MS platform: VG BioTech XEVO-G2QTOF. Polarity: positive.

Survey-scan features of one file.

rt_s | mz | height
171 | 334.037 | 6.0e2
171 | 184.986 | 3.6e2
171 | 113.965 | 6.1e2
172 | 158.001 | 5.3e2
173 | 381.016 | 4.0e2
173 | 177.056 | 3.6e2
173 | 339.983 | 3.6e2
173 | 137.024 | 8.1e2
173 | 339.990 | 6.7e2
173 | 199.988 | 3.5e2
174 | 158.005 | 5.7e2
174 | 112.020 | 5.0e2
174 | 279.137 | 6.1e2
174 | 154.027 | 3.9e2
175 | 342.105 | 8.4e2
175 | 395.016 | 8.2e2
175 | 114.038 | 3.9e2
175 | 96.962 | 3.9e2
176 | 475.983 | 3.5e2
176 | 196.048 | 5.5e2
176 | 182.988 | 5.2e2
176 | 154.990 | 3.5e2
177 | 96.960 | 3.9e2
177 | 89.507 | 5.3e2
177 | 158.081 | 4.1e2
177 | 159.966 | 3.6e2
177 | 324.099 | 4.3e2
178 | 199.989 | 4.1e2
178 | 156.968 | 4.0e2
178 | 171.995 | 5.0e2
179 | 171.151 | 3.7e2
179 | 184.982 | 3.7e2
180 | 112.019 | 5.8e2
180 | 205.098 | 4.3e2
180 | 169.979 | 5.3e2
180 | 154.992 | 3.7e2
180 | 184.987 | 3.4e2
181 | 159.965 | 5.3e2
181 | 341.139 | 4.6e2
182 | 279.129 | 5.1e2
